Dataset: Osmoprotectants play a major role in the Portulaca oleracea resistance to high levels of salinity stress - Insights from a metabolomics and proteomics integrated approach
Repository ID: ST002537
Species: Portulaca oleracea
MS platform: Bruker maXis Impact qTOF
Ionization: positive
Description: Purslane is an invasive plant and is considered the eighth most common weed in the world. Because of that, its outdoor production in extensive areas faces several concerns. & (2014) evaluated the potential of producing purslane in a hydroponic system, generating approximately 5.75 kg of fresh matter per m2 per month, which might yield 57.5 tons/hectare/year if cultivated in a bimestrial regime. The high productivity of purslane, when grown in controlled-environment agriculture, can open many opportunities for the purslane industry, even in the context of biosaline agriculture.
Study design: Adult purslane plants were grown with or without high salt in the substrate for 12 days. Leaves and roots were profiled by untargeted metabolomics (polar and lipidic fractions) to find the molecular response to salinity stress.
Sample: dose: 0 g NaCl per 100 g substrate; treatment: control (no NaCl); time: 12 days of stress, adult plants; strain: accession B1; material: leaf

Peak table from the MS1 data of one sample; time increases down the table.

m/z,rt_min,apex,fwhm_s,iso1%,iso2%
809.583,8.64,8.4e2,34,-,-
300.931,8.64,7.8e2,13,-,-
568.431,8.65,1.2e3,23,-,-
836.613,8.65,1.2e3,17,-,-
954.689,8.65,1.1e3,10,-,-
790.622,8.65,9.4e2,12,-,-
835.946,8.65,9.2e2,3,-,-
461.364,8.65,9.1e2,23,-,-
570.446,8.65,8.8e2,6,-,-
739.583,8.65,8.7e2,5,-,-
526.434,8.65,8.4e2,17,-,-
1041.750,8.65,8.0e2,10,-,-
360.325,8.66,1.1e3,24,-,-
785.667,8.67,1.3e3,18,-,-
925.667,8.67,1.0e3,58,-,-
378.903,8.67,8.9e2,11,-,-
1013.232,8.67,1.1e3,63,-,-
700.512,8.67,1.1e3,7,-,-
739.206,8.67,1.0e3,17,-,-
1042.254,8.67,9.3e2,4,-,-
489.808,8.68,1.4e3,4,-,-
797.249,8.68,1.0e3,13,-,-
511.474,8.68,8.4e2,7,-,-
933.350,8.68,7.8e2,3,-,-
569.434,8.69,1.5e3,28,-,-
1071.274,8.69,1.0e3,6,-,-
868.125,8.69,9.3e2,24,-,-
623.034,8.70,1.2e3,25,-,-
758.555,8.70,9.4e2,30,-,-
739.876,8.70,7.9e2,4,-,-
648.610,8.71,1.7e3,11,49,-
664.469,8.71,9.0e2,10,-,-
653.566,8.72,1.3e3,10,-,-
438.381,8.72,9.8e2,24,-,-
397.273,8.72,8.8e2,5,-,-
839.105,8.72,7.9e2,15,-,-
424.366,8.73,1.0e3,8,-,-
778.236,8.73,1.0e3,27,-,-
739.542,8.74,9.8e2,15,-,-
354.286,8.75,9.9e2,34,-,-
1012.728,8.75,8.8e2,9,-,-
406.330,8.77,8.5e2,6,-,-
926.169,8.77,1.5e3,37,-,-
777.902,8.77,9.6e2,28,-,-
855.291,8.78,8.5e2,5,122,-
458.265,8.79,9.4e2,4,-,-
797.918,8.79,8.2e2,5,-,-
766.629,8.80,1.3e3,17,-,-
549.408,8.80,1.1e3,25,-,-
896.646,8.80,1.1e3,51,-,-
719.859,8.80,8.2e2,18,-,-
297.244,8.81,9.3e2,9,-,-
763.607,8.81,8.4e2,4,-,-
681.831,8.81,7.9e2,8,-,-
424.898,8.82,1.4e3,61,-,-
836.279,8.82,9.8e2,3,-,-
661.818,8.82,9.2e2,6,-,-
984.210,8.82,8.9e2,34,-,-
436.280,8.82,1.2e3,28,-,-
876.625,8.82,8.4e2,6,-,-
353.268,8.83,8.8e2,25,-,-
800.651,8.84,1.0e3,32,-,-
300.930,8.84,1.0e3,11,-,-
954.690,8.84,9.9e2,6,58,-
722.520,8.85,8.2e2,3,-,-
489.809,8.86,1.0e3,10,-,-
407.369,8.86,8.6e2,5,-,-
359.318,8.88,9.0e2,18,-,-
859.648,8.89,1.3e3,12,-,-
875.624,8.89,1.3e3,15,-,-
797.919,8.89,9.6e2,4,-,-
360.324,8.89,8.4e2,4,-,-
378.902,8.89,8.0e2,8,-,-
495.835,8.90,9.4e2,23,-,-
817.266,8.90,9.2e2,9,-,-
681.497,8.90,8.7e2,22,-,-
664.468,8.90,8.2e2,5,-,-
894.320,8.91,1.2e3,4,-,-
325.203,8.91,9.3e2,17,-,-
468.391,8.91,8.6e2,14,-,-
397.274,8.92,9.1e2,25,-,-
300.898,8.92,1.3e3,39,-,-
925.771,8.92,8.9e2,4,-,-
838.604,8.93,1.3e3,5,-,-
810.083,8.93,8.7e2,14,-,-
1012.731,8.93,8.0e2,4,-,-
855.625,8.94,9.1e2,10,-,-
550.632,8.94,9.1e2,20,-,-
433.334,8.94,8.0e2,5,-,-
954.687,8.95,8.9e2,7,-,-
489.808,8.96,1.3e3,3,-,-
897.147,8.97,9.8e2,57,-,-
693.999,8.97,8.4e2,6,-,-
430.915,8.97,9.3e2,11,-,-
299.165,8.98,9.6e2,5,-,-
569.589,8.99,1.1e3,14,-,-
867.624,8.99,9.5e2,17,-,-
758.226,9.00,1.1e3,26,-,-
778.236,9.00,8.8e2,16,-,-
642.470,9.00,7.9e2,16,-,-
781.061,9.01,8.0e2,2,-,-
762.604,9.02,1.1e3,20,-,-
377.330,9.03,8.2e2,2,-,-
360.324,9.03,7.8e2,6,-,-
642.805,9.04,1.1e3,25,-,-
926.169,9.05,1.0e3,28,-,-
297.244,9.05,9.2e2,17,-,-
896.713,9.06,1.1e3,26,-,-
315.158,9.06,1.1e3,22,-,-
433.334,9.07,9.0e2,5,-,-
836.278,9.07,1.3e3,49,-,-
720.194,9.07,1.1e3,56,-,-
875.309,9.07,1.0e3,4,-,-
458.265,9.07,8.9e2,10,-,-
550.631,9.07,8.6e2,9,-,-
664.466,9.10,9.8e2,12,-,-
299.164,9.10,8.2e2,13,-,-
867.624,9.10,8.1e2,6,-,-
362.869,9.10,7.8e2,3,-,-
609.528,9.11,1.6e3,13,-,-
308.195,9.11,8.5e2,16,-,-
884.714,9.12,9.6e2,16,-,-
984.211,9.12,8.5e2,11,-,-
739.207,9.12,8.4e2,10,-,-
495.836,9.12,7.9e2,3,-,-
789.613,9.12,1.7e3,55,-,-
471.797,9.12,1.6e3,11,-,-
438.381,9.12,1.2e3,31,-,-
720.531,9.12,8.7e2,8,-,-
1071.271,9.12,8.1e2,6,-,-
952.697,9.12,8.1e2,4,-,-
304.898,9.13,1.4e3,26,-,-
681.498,9.13,1.1e3,10,-,-
778.236,9.13,1.1e3,21,-,-
461.365,9.14,1.2e3,42,-,-
807.596,9.14,8.3e2,6,-,-
354.286,9.15,1.5e3,11,-,-
789.695,9.16,1.1e3,4,-,-
300.932,9.17,8.8e2,9,-,-
368.427,9.17,8.5e2,4,-,-
764.635,9.17,1.1e3,15,-,-
838.602,9.17,1.0e3,21,-,-
830.666,9.17,1.0e3,3,-,-
780.561,9.18,1.1e3,46,-,-
327.079,9.18,1.1e3,7,-,-
723.021,9.18,8.4e2,5,-,-
299.261,9.19,9.6e2,23,-,-
913.669,9.19,9.4e2,6,-,-
855.959,9.21,8.1e2,15,-,-
623.034,9.21,7.9e2,20,-,-
955.691,9.21,7.8e2,11,-,-
505.857,9.22,1.2e3,106,-,-
720.527,9.22,8.8e2,13,-,-
797.919,9.22,8.4e2,3,-,-
409.384,9.23,1.2e3,43,-,-
642.471,9.23,8.3e2,6,-,-
693.499,9.23,8.1e2,4,-,-
719.860,9.24,1.0e3,23,-,-
809.583,9.24,9.7e2,19,-,-
722.519,9.24,8.2e2,16,-,-
452.397,9.25,9.3e2,4,-,-
777.902,9.25,8.3e2,13,-,-
816.931,9.26,1.8e3,7,-,-
344.230,9.26,1.2e3,55,-,-
1100.294,9.26,8.6e2,5,-,-
751.542,9.26,8.2e2,20,-,-
587.361,9.27,1.3e3,17,-,-
765.627,9.27,1.2e3,20,-,-
353.266,9.27,9.9e2,6,-,-
766.628,9.27,1.0e3,6,-,-
983.709,9.27,9.4e2,46,-,-
654.336,9.27,9.2e2,8,-,-
430.915,9.28,1.2e3,17,-,-
468.392,9.28,9.2e2,10,-,-
415.274,9.29,8.1e2,6,-,-
306.896,9.30,1.1e3,7,-,-
1042.252,9.30,1.0e3,8,-,-
486.309,9.31,1.0e3,44,-,-
817.267,9.32,8.7e2,9,-,-
664.468,9.32,9.6e2,21,-,-
496.423,9.32,8.8e2,2,-,-
483.348,9.32,8.3e2,5,-,-
897.148,9.33,1.1e3,24,-,-
720.194,9.33,8.2e2,6,-,-
308.195,9.34,8.2e2,6,-,-
489.809,9.35,1.2e3,15,-,-
839.105,9.35,1.1e3,53,-,-
315.156,9.35,8.8e2,5,-,-
1012.731,9.35,8.8e2,14,68,-
867.625,9.35,8.3e2,39,110,-
388.256,9.36,1.2e3,41,-,-
549.410,9.36,9.6e2,24,-,-
362.868,9.36,8.2e2,4,-,-
875.310,9.36,8.1e2,6,-,-
368.428,9.37,8.2e2,7,-,-
345.137,9.37,1.2e3,9,-,-
896.717,9.37,7.8e2,10,-,-
719.858,9.38,8.7e2,5,-,-
431.244,9.39,1.1e3,16,-,-
764.639,9.39,8.1e2,5,-,-
360.325,9.40,9.1e2,6,-,-
397.275,9.41,9.8e2,6,-,-
684.206,9.42,9.4e2,12,-,-
758.225,9.42,8.0e2,9,-,-
806.585,9.42,1.1e3,37,-,-
308.195,9.42,8.2e2,6,-,-
495.835,9.43,9.1e2,33,-,-
894.320,9.43,8.1e2,22,-,-
299.259,9.44,1.0e3,7,-,-
1071.272,9.44,9.2e2,4,-,-
1042.253,9.44,8.0e2,6,-,-
430.915,9.45,9.1e2,4,-,-
762.605,9.45,8.6e2,7,-,-
359.318,9.47,9.0e2,5,-,-
313.276,9.47,8.7e2,7,-,-
682.526,9.47,8.2e2,3,-,-
681.517,9.47,1.1e3,6,-,-
983.708,9.48,9.8e2,17,-,-
648.611,9.49,1.7e3,14,-,-
643.571,9.49,1.7e3,14,55,-
522.599,9.49,9.6e2,8,-,-
694.645,9.49,8.2e2,5,-,-
471.798,9.50,1.6e3,8,-,-
489.809,9.50,1.3e3,12,-,-
433.332,9.50,9.4e2,7,-,-
785.659,9.50,9.3e2,7,-,-
315.158,9.50,8.8e2,11,-,-
777.902,9.50,8.7e2,12,-,-
366.420,9.51,1.8e3,12,-,-
780.561,9.51,1.1e3,21,-,-
700.514,9.51,9.0e2,8,-,-
468.392,9.51,7.9e2,7,-,-
693.499,9.52,9.7e2,10,-,-
653.566,9.52,9.3e2,15,-,-
360.324,9.52,8.8e2,4,-,-
409.384,9.52,1.2e3,33,-,-
1041.749,9.52,8.0e2,9,-,-
810.084,9.53,1.0e3,40,-,-
550.631,9.53,8.1e2,9,-,-
623.035,9.54,8.3e2,7,-,-
438.381,9.56,1.0e3,63,-,-
661.818,9.56,9.2e2,17,-,-
324.154,9.57,1.1e3,67,-,-
483.349,9.57,9.5e2,6,-,-
308.196,9.57,8.4e2,19,-,-
781.062,9.57,8.6e2,18,-,-
891.694,9.58,9.4e2,11,-,-
623.123,9.59,8.4e2,3,-,-
464.397,9.59,7.8e2,7,-,-
722.522,9.60,1.1e3,54,-,-
926.168,9.60,1.0e3,17,-,-
300.932,9.60,9.4e2,5,-,-
719.859,9.61,1.1e3,10,86,-
727.582,9.61,1.0e3,28,-,-
838.604,9.61,9.4e2,6,-,-
669.541,9.62,1.7e3,13,69,-
855.959,9.62,1.1e3,14,-,-
623.035,9.62,9.7e2,10,-,-
868.127,9.62,8.1e2,5,-,-
952.698,9.62,7.8e2,3,-,-
353.268,9.62,1.1e3,25,-,-
777.900,9.62,8.3e2,23,-,-
623.456,9.62,8.0e2,4,-,-
894.657,9.63,9.1e2,10,-,-
907.539,9.64,1.3e3,15,-,-
1042.251,9.64,8.5e2,7,-,-
913.667,9.65,7.9e2,2,-,-
299.260,9.66,1.0e3,11,-,-
406.333,9.66,7.9e2,8,-,-
344.230,9.67,1.0e3,13,-,-
700.847,9.67,1.0e3,37,-,-
693.497,9.67,8.7e2,5,-,-
762.603,9.67,8.1e2,6,-,-
797.585,9.67,1.1e3,11,-,-
354.288,9.67,8.0e2,4,-,-
407.338,9.67,7.8e2,9,-,-
856.684,9.68,8.4e2,8,-,-
984.712,9.68,7.8e2,3,-,-
789.693,9.69,1.1e3,63,64,-
816.931,9.70,1.3e3,6,-,-
473.831,9.70,8.4e2,4,-,-
664.471,9.71,7.8e2,4,-,-
923.513,9.72,1.1e3,13,76,-
720.526,9.72,8.0e2,3,-,-
887.564,9.72,1.3e3,12,-,-
908.541,9.72,1.3e3,16,-,-
838.604,9.72,8.2e2,10,-,-
397.273,9.73,9.4e2,21,-,-
371.104,9.73,8.2e2,3,-,-
780.560,9.74,8.0e2,9,-,-
290.186,9.75,8.6e2,3,-,-
933.015,9.77,1.0e3,21,-,-
700.514,9.77,9.3e2,7,-,-
433.334,9.77,9.1e2,14,-,-
654.333,9.77,8.7e2,8,-,-
874.974,9.77,1.1e3,13,-,-
354.285,9.77,9.6e2,5,-,-
984.210,9.77,9.6e2,35,-,-
925.767,9.77,9.3e2,17,-,-
313.276,9.77,9.2e2,11,-,-
310.203,9.77,7.8e2,11,-,-
835.945,9.78,8.0e2,2,-,-
325.202,9.79,1.4e3,33,-,-
300.897,9.79,1.1e3,13,-,-
359.318,9.79,1.1e3,23,-,-
769.768,9.79,1.0e3,16,-,-
430.913,9.79,9.6e2,17,-,-
345.135,9.80,1.1e3,16,-,-
925.668,9.80,8.9e2,27,-,-
684.207,9.80,8.4e2,14,-,-
315.158,9.81,1.1e3,9,-,-
836.278,9.81,1.0e3,20,88,-
905.842,9.81,9.0e2,12,-,-
817.266,9.81,8.2e2,8,-,-
549.409,9.82,1.0e3,63,-,-
526.435,9.82,9.0e2,5,-,-
894.321,9.82,8.0e2,4,-,-
620.579,9.82,1.8e3,12,59,-
531.854,9.82,8.9e2,2,-,-
662.152,9.82,7.8e2,3,-,-
681.498,9.84,1.3e3,30,-,-
297.244,9.84,1.2e3,51,-,-
739.206,9.85,9.1e2,20,-,-
299.259,9.85,9.1e2,9,-,-
378.903,9.86,9.2e2,15,-,-
716.573,9.87,1.1e3,32,-,-
461.366,9.87,9.3e2,6,-,-
694.000,9.87,8.3e2,6,-,-
550.631,9.88,1.0e3,7,-,-
897.148,9.88,9.3e2,29,-,-
664.468,9.89,8.6e2,9,-,-
393.298,9.90,1.3e3,12,-,-
1013.232,9.90,9.3e2,26,-,-
861.664,9.91,1.0e3,4,-,-
699.600,9.91,1.0e3,35,-,-
868.127,9.91,8.0e2,19,-,-
486.309,9.92,1.0e3,41,-,-
896.647,9.92,9.5e2,15,-,-
816.595,9.92,8.9e2,9,-,-
752.043,9.92,8.8e2,7,-,-
720.195,9.92,1.1e3,31,-,-
354.287,9.92,1.0e3,16,-,-
874.973,9.92,8.7e2,3,-,-
954.690,9.93,1.0e3,16,83,-
816.932,9.95,1.1e3,25,-,-
751.542,9.95,9.0e2,15,-,-
867.627,9.95,8.4e2,6,-,-
875.307,9.96,1.2e3,16,-,-
719.859,9.96,9.0e2,30,-,-
855.628,9.96,8.6e2,3,-,-
836.615,9.96,8.0e2,7,-,-
694.645,9.97,1.4e3,55,-,-
509.851,9.97,1.1e3,83,-,-
898.731,9.98,1.7e3,15,71,-
353.268,9.99,1.1e3,12,-,-
700.514,9.99,1.0e3,3,-,-
308.196,9.99,8.0e2,7,-,-
739.876,10.01,1.0e3,15,-,-
482.407,10.01,1.0e3,31,-,-
720.530,10.01,1.3e3,25,-,-
473.832,10.01,9.9e2,6,-,-
299.262,10.01,8.1e2,4,-,-
926.773,10.01,7.9e2,7,-,-
409.386,10.02,1.1e3,4,-,-
510.853,10.03,8.5e2,2,-,-
817.265,10.03,8.0e2,5,-,-
430.915,10.05,1.3e3,4,69,-
461.365,10.06,9.5e2,13,-,-
839.105,10.06,8.5e2,22,-,-
300.898,10.06,1.5e3,41,-,-
700.849,10.06,1.0e3,10,-,-
809.583,10.06,1.0e3,38,-,-
777.902,10.07,9.1e2,14,-,-
797.252,10.07,8.2e2,10,-,-
855.627,10.08,1.1e3,10,-,-
752.044,10.09,9.7e2,5,-,-
913.332,10.09,8.4e2,5,-,-
721.536,10.10,1.1e3,14,-,-
896.648,10.10,9.1e2,33,-,-
803.579,10.10,8.5e2,9,-,-
954.689,10.10,8.5e2,3,-,-
433.333,10.11,1.0e3,8,-,-
727.582,10.11,9.6e2,11,-,-
310.205,10.11,9.1e2,3,-,-
377.329,10.11,8.8e2,5,-,-
700.604,10.11,8.0e2,8,-,-
329.007,10.11,1.5e3,34,-,-
768.764,10.12,1.2e3,43,-,-
839.106,10.12,1.1e3,2,-,-
797.585,10.12,1.0e3,29,-,-
716.573,10.12,9.5e2,18,-,-
306.896,10.13,1.1e3,71,-,-
367.117,10.13,8.4e2,5,-,-
817.267,10.14,9.1e2,5,-,-
810.084,10.14,8.5e2,4,-,-
297.242,10.15,1.3e3,4,-,-
913.670,10.15,8.0e2,5,-,-
987.782,10.16,9.2e2,14,89,-
1042.253,10.17,7.9e2,10,-,-
982.828,10.18,1.2e3,30,71,-
